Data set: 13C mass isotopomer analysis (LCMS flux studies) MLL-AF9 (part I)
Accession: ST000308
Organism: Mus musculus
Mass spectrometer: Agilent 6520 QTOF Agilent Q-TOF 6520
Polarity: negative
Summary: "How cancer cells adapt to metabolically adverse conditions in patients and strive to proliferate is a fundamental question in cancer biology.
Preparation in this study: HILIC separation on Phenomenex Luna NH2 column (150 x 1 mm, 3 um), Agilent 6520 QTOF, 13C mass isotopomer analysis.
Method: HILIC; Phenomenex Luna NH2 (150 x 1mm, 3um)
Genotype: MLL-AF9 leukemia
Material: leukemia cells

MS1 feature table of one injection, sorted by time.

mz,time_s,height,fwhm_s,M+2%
618.234,1563,1.4e3,31,-
335.902,1564,3.1e3,251,-
331.918,1564,2.9e3,35,-
283.264,1565,2.0e3,77,-
217.003,1566,1.5e3,27,-
143.108,1566,1.3e3,30,-
263.005,1567,2.1e3,61,-
210.932,1568,4.2e3,299,-
337.898,1570,3.2e3,152,-
372.136,1570,1.2e3,10,-
345.092,1572,1.3e3,19,-
233.924,1573,3.2e3,233,-
288.911,1573,1.9e3,43,-
423.094,1574,1.3e3,45,-
156.945,1575,2.2e3,222,-
388.130,1575,1.3e3,125,-
311.908,1578,2.6e3,10,-
249.037,1578,1.9e3,11,-
288.908,1578,1.8e3,16,-
155.947,1579,2.6e3,56,-
274.881,1579,1.3e3,53,-
249.039,1580,1.6e3,83,-
331.100,1580,1.5e3,21,-
286.912,1581,3.7e3,201,-
234.922,1581,3.0e3,106,-
664.318,1582,6.0e3,10,54
292.891,1582,4.4e3,35,20
209.933,1582,1.4e3,43,-
502.247,1582,1.3e3,8,-
437.105,1583,1.4e3,9,-
174.955,1584,3.8e3,242,-
162.838,1584,2.8e3,37,-
527.277,1584,2.2e3,58,-
310.901,1584,2.1e3,30,-
530.271,1584,1.2e3,8,-
160.842,1585,2.2e3,121,-
502.254,1585,1.7e3,12,-
173.957,1586,4.3e3,254,-
634.261,1586,1.9e3,22,-
707.354,1587,3.0e3,23,-
